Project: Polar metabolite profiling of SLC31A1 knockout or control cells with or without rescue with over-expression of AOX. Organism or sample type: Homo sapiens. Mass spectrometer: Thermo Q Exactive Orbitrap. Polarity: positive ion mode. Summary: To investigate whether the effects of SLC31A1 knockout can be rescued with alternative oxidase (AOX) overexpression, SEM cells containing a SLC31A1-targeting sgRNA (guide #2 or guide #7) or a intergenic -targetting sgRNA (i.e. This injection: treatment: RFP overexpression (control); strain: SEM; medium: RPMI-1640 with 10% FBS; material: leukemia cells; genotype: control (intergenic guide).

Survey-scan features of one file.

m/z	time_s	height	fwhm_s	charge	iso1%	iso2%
70.065	585	5.0e4	13	-	-	-
110.060	585	4.9e4	13	-	-	-
238.092	586	1.1e5	15	-	-	-
245.077	586	9.6e4	19	-	-	-
600.049	586	7.7e4	10	-	-	-
85.028	586	6.0e4	24	-	-	-
374.107	586	5.3e4	21	-	-	-
212.055	588	2.9e5	18	-	-	-
932.096	588	2.7e5	13	1	41	-
214.071	588	1.6e5	36	-	-	-
338.119	588	1.4e5	66	-	-	-
224.077	588	1.4e5	69	-	-	-
173.056	588	1.2e5	33	-	-	-
331.065	588	1.1e5	21	-	-	-
213.160	588	9.3e4	484	-	-	-
272.076	588	4.4e4	10	-	-	-
303.082	589	3.1e5	25	-	-	-
247.092	589	2.1e5	36	-	-	-
633.081	589	1.1e5	16	-	-	-
182.045	589	1.1e5	18	-	-	-
280.136	589	9.2e4	103	-	-	-
509.043	589	8.2e4	16	-	-	-
194.045	589	7.6e4	13	-	-	-
332.097	589	7.1e4	25	-	-	-
425.128	589	7.0e4	28	-	-	-
166.050	589	6.7e4	10	-	-	-
137.071	589	6.4e4	33	-	-	-
258.080	589	5.6e4	24	-	-	-
148.069	589	4.6e4	6	-	-	-
229.199	589	4.2e4	13	-	-	-
168.011	589	4.0e4	10	-	-	-
506.013	591	1.9e5	28	-	-	-
877.040	591	1.8e5	15	-	-	-
166.077	591	1.8e5	16	-	-	-
308.097	591	1.6e5	50	-	-	-
277.055	591	1.2e5	22	-	-	-
97.028	591	1.2e5	16	-	-	-
115.123	591	8.4e4	296	-	-	-
273.119	591	7.5e4	27	-	-	-
144.138	591	7.0e4	341	-	-	-
159.186	591	6.7e4	10	-	-	-
215.067	591	6.0e4	13	-	-	-
95.006	591	5.9e4	9	-	-	-
97.027	591	5.6e4	28	-	-	-
107.008	591	4.9e4	9	-	-	-
152.071	591	4.3e4	28	-	-	-
295.113	592	1.3e5	45	-	-	-
194.085	592	6.6e4	80	-	-	-
165.114	592	6.6e4	83	-	-	-
89.071	592	6.2e4	80	-	-	-
321.082	592	6.0e4	12	-	-	-
219.098	592	5.9e4	9	-	-	-
184.108	592	5.3e4	41	-	-	-
95.060	592	4.4e4	10	-	-	-
491.032	594	2.5e5	16	-	-	-
428.138	594	1.7e5	28	-	-	-
205.082	594	1.6e5	13	-	-	-
642.029	594	1.4e5	15	1	48	-
167.068	594	1.2e5	16	-	-	-
489.114	594	1.2e5	10	-	-	-
277.150	594	1.1e5	15	-	-	-
72.044	594	9.6e4	25	-	-	-
202.071	594	8.5e4	39	-	-	-
752.064	594	7.7e4	9	-	-	-
422.128	594	6.6e4	39	-	-	-
327.070	594	6.5e4	15	-	-	-
325.042	595	3.1e5	13	-	-	-
296.097	595	2.7e5	71	-	-	-
347.096	595	2.5e5	15	-	-	-
174.040	595	1.9e5	27	-	-	-
405.008	595	1.6e5	12	-	-	-
368.117	595	1.5e5	42	-	-	-
380.117	595	1.4e5	39	-	-	-
428.082	595	1.3e5	16	-	-	-
574.159	595	9.8e4	19	-	-	-
446.093	595	9.4e4	10	-	-	-
422.035	595	9.4e4	13	-	-	-
242.066	595	8.4e4	41	-	-	-
350.107	595	8.4e4	48	-	-	-
96.044	595	7.6e4	66	-	-	-
136.022	595	7.2e4	100	-	-	-
480.134	595	6.7e4	12	-	-	-
177.066	595	5.3e4	30	-	-	-
912.160	595	5.3e4	9	-	-	-
234.097	595	4.8e4	9	-	-	-
228.232	595	4.2e4	16	-	-	-
371.314	595	3.7e4	29	-	-	-
630.067	597	3.0e5	12	1	19	-
212.043	597	1.2e5	9	-	-	-
791.149	597	1.0e5	10	-	-	-
352.123	597	9.5e4	16	-	-	-
490.140	597	9.3e4	18	-	-	-
255.065	597	9.0e4	10	-	-	-
251.088	597	8.8e4	18	-	-	-
488.002	597	7.7e4	15	-	-	-
399.249	597	7.4e4	426	-	-	-
407.117	597	6.6e4	24	-	-	-
141.139	597	5.3e4	326	-	-	-
329.086	597	5.2e4	12	-	-	-
494.150	597	5.0e4	10	-	-	-
